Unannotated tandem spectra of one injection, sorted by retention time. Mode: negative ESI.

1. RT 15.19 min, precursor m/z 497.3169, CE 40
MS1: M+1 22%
497.3165/100%;
96.9605/60%;
79.9576/12%;
302.2953/10%;
143.0392/5%;
346.9044/5%;
259.7075/4%;
99.9647/4%

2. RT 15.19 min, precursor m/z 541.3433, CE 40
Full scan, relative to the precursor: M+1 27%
541.3425/100%;
96.9602/50%;
417.4133/10%;
367.8483/10%;
61.9234/9%;
239.9977/9%;
395.4413/8%;
309.3717/8%;
328.9422/8%;
296.8639/8%

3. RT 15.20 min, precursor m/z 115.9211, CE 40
115.9210/100%;
99.9261/40%

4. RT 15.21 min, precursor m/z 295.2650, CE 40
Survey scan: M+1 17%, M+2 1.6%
295.2648/100%;
251.2592/1%

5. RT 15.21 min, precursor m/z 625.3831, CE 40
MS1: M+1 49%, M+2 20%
381.1601/100%;
363.1494/31%;
625.3824/22%;
365.1288/7%;
210.9569/6%

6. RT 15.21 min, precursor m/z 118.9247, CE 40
118.9246/100%;
99.9260/3%;
101.9243/3%

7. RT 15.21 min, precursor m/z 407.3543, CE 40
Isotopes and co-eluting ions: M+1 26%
407.3541/100%;
302.2789/5%;
99.9259/4%;
321.1643/3%;
171.8293/2%;
98.9464/2%;
78.9644/2%

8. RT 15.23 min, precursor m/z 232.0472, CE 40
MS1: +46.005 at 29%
232.0466/100%;
143.9254/25%;
59.0139/20%;
142.9251/17%;
69.9651/8%

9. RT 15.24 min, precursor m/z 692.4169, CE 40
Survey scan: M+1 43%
283.2650/100%;
135.0822/58%;
129.9192/55%;
392.2788/54%;
172.9661/45%;
189.8977/44%

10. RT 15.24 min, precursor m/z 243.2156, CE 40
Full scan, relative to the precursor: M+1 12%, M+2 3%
243.2156/100%;
142.9256/12%;
227.1837/10%;
141.9291/5%;
89.0430/2%;
211.1514/1%;
185.9354/1%;
129.9266/1%;
60.0428/1%

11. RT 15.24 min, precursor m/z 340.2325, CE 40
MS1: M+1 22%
255.2155/100%;
302.3049/49%;
62.9302/16%;
135.9627/15%

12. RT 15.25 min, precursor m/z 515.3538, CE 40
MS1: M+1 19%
277.1241/100%;
146.0826/73%;
381.8253/67%;
255.2351/58%;
295.3483/53%;
104.0712/51%;
68.9409/50%;
175.0212/48%

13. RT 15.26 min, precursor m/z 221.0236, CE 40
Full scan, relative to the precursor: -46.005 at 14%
221.0238/100%;
89.0026/10%;
203.0132/3%;
87.0068/2%

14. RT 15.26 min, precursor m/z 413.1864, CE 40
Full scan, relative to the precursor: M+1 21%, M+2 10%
168.9635/100%;
154.9478/25%;
413.1867/12%;
186.9740/5%

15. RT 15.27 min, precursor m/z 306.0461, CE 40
288.0377/100%;
175.0208/97%;
174.0248/71%;
302.2782/35%;
306.0436/32%;
302.3123/27%;
130.0172/24%;
131.0146/22%

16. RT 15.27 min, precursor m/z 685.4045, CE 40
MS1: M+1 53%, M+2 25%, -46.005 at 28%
381.1601/100%;
625.3831/46%;
363.1501/35%;
423.1180/8%;
441.1240/7%;
365.1280/7%;
210.9571/6%;
270.9254/4%

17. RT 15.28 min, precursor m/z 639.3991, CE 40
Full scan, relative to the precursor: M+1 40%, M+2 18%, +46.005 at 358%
395.1756/100%;
363.1492/33%;
639.3980/25%;
302.2810/9%;
395.2343/5%;
381.1587/4%

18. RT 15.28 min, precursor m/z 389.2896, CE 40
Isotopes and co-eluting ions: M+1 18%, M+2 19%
145.0298/100%;
302.2870/33%;
105.0175/29%;
283.2656/29%;
144.0329/15%;
116.9284/13%;
302.3490/10%;
129.9100/10%;
244.0110/10%;
334.3509/9%;
117.9281/9%;
376.4630/8%

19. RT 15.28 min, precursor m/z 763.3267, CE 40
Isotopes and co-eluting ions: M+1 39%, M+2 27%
274.8827/100%;
501.0935/28%;
302.2963/25%;
519.1070/23%;
552.2869/11%;
548.5814/11%;
485.7903/11%;
460.1328/10%;
437.7264/10%;
207.8871/10%

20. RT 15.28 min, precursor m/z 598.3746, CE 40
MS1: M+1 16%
78.9592/100%;
283.2645/89%;
437.2559/87%;
92.9924/74%;
64.0045/73%;
116.1162/66%;
50.9775/66%

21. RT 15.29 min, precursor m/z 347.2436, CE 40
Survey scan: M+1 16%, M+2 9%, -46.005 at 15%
59.0141/100%;
302.2990/27%;
134.9160/21%;
334.3551/19%

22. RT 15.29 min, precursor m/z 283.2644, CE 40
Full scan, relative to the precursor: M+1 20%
283.2649/100%;
283.1906/1%;
283.2057/1%;
283.3423/1%

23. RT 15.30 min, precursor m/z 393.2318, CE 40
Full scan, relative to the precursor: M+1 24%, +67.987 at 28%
393.2326/100%;
149.0098/74%;
303.1826/46%;
379.2149/17%;
167.0203/12%;
361.2066/10%;
302.2969/6%;
85.9237/5%;
294.2702/5%;
134.9952/5%;
95.0603/4%;
122.9453/4%;
118.8725/4%

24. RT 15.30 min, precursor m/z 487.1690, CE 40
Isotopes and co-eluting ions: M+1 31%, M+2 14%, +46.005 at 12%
487.1677/100%;
130.0175/26%;
423.1175/23%;
455.1402/17%;
242.9475/15%;
131.0140/15%;
356.2299/14%;
210.9760/13%;
305.7590/12%;
284.9389/11%;
232.0933/10%;
69.9386/9%

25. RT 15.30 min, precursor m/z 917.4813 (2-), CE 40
917.4808/100%;
290.0883/23%;
1544.8732/14%;
1545.8831/9%;
302.2796/7%;
126.0566/5%;
154.0518/5%;
142.0508/3%;
138.0565/3%;
475.0188/2%;
152.9960/2%

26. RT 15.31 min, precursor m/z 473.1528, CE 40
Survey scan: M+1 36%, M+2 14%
473.1538/100%;
228.9310/27%;
423.1158/20%;
302.2757/18%;
270.9236/11%;
455.1390/9%;
441.1292/9%

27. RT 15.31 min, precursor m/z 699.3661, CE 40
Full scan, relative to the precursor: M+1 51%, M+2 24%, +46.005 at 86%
699.3634/100%;
302.2924/34%;
395.1746/33%;
455.1412/30%;
284.9386/16%;
281.2511/14%;
607.5988/13%;
78.9595/13%;
596.2724/13%;
211.8725/11%;
61.8877/11%

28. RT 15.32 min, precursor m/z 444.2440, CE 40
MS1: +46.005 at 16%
444.2438/100%;
302.3047/8%;
260.8036/7%;
142.9250/7%;
380.2555/6%;
159.8196/6%;
265.1458/6%;
271.0862/5%;
305.9352/5%

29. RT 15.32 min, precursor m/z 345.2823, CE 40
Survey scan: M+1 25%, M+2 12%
142.9261/100%;
345.2802/97%;
241.7892/80%;
177.9034/78%;
145.1362/78%

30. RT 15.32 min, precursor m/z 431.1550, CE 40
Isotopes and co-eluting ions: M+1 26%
116.9290/100%;
160.9361/74%;
142.9254/62%;
283.2646/46%;
431.1545/40%;
387.1480/29%;
343.1373/24%;
417.2134/16%;
302.2977/15%;
59.0140/14%;
59.9989/12%

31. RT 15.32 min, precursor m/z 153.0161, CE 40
133.0097/100%;
153.0163/19%;
78.9594/15%;
134.0099/5%

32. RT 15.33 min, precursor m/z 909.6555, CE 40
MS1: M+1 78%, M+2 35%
625.3824/100%;
381.1608/90%;
363.1507/34%;
302.2889/31%;
283.2647/18%;
381.8851/9%

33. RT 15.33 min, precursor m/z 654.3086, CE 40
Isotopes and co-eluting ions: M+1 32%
115.9211/100%;
130.9447/61%;
302.3104/19%;
302.2764/14%;
410.1936/11%;
149.1332/9%;
134.8671/8%;
406.1642/8%;
363.9084/8%;
162.1811/8%

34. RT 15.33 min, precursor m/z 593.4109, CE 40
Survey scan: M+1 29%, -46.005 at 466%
134.4833/100%;
217.2386/94%;
520.0315/89%;
153.1765/88%;
51.5368/78%;
133.6496/75%;
83.4373/73%

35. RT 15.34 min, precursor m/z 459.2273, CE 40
283.2654/100%;
459.2274/86%;
59.0141/60%;
302.2950/33%;
214.9154/21%;
78.9594/18%;
152.9964/16%;
441.1255/11%;
306.9445/10%;
153.0170/10%;
270.9243/8%;
378.0921/8%;
149.1388/8%;
90.9335/7%;
107.0784/7%

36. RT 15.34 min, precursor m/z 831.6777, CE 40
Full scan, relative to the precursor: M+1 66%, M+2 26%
283.2651/100%

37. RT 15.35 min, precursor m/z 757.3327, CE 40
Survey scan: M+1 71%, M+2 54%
115.9213/100%;
130.9447/33%;
188.9962/16%;
254.2493/14%;
78.9592/13%;
741.3633/13%;
523.8030/13%;
612.5292/12%;
56.0273/11%

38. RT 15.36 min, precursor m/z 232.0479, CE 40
232.0475/100%;
59.0139/34%;
142.9249/16%;
143.9265/15%;
182.8683/10%

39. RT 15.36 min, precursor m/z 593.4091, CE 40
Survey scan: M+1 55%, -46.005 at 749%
302.2862/100%;
424.7126/38%;
110.8857/34%;
550.5598/34%;
221.2693/32%;
324.1300/32%;
248.2798/31%;
149.1389/31%

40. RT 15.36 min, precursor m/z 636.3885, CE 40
69.0346/100%;
302.2724/73%;
302.3098/69%;
113.0248/67%;
145.0512/55%;
283.2631/53%;
321.6755/43%;
390.3625/38%;
317.8120/35%;
78.9593/34%;
325.3345/32%

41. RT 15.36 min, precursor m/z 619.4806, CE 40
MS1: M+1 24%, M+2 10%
283.2649/100%;
302.2935/13%

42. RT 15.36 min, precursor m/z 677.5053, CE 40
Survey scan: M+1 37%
283.2650/100%;
302.2858/8%;
583.8849/4%

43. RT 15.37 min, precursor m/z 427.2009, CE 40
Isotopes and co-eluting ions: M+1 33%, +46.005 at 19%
182.9790/100%;
168.9636/55%;
427.2039/34%;
395.1724/26%;
302.2986/10%;
172.9679/6%;
200.9878/6%;
363.1506/5%;
56.9830/5%

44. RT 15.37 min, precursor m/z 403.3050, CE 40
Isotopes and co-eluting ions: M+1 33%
283.2655/100%;
302.3065/56%;
159.0459/28%;
119.0338/22%;
389.1908/22%

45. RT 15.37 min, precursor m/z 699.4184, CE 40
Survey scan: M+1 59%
455.1396/100%;
302.2735/98%;
395.1726/84%;
423.1162/80%;
473.1467/60%;
287.9705/54%;
514.9255/49%;
346.9226/46%;
115.8973/43%

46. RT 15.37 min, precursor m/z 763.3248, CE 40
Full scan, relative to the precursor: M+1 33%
274.8812/100%;
501.0919/42%;
519.1012/30%;
302.3000/12%;
271.1511/10%

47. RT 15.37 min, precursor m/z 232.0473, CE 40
232.0478/100%;
59.0142/48%;
142.9252/17%;
61.0364/14%

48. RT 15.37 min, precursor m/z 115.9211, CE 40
115.9210/100%;
99.9261/39%

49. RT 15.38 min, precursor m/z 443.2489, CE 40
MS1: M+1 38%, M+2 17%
359.1546/100%;
427.2159/56%;
302.2843/14%;
443.2469/14%

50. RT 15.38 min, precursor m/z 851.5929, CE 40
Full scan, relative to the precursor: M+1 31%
607.3712/100%;
851.5903/67%;
363.1495/19%;
607.2727/17%;
591.3378/16%;
331.3632/16%;
233.1091/16%;
233.8299/14%;
408.8745/14%;
106.1434/13%

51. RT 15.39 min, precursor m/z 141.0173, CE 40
59.0140/100%;
53.0381/17%

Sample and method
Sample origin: Mus musculus
MS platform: Thermo Q Exactive HF hybrid Orbitrap
Study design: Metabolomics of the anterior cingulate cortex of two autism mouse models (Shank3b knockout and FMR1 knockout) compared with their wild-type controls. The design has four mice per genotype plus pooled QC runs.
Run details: genotype: Shank3b knockout; material: anterior cingulate cortex; chromatography: Reversed phase; Thermo Hypersil GOLD aQ (100 x 2.1mm,1.9um); sample source: Anterior Cingulate Cortex; treatment: KO
Title: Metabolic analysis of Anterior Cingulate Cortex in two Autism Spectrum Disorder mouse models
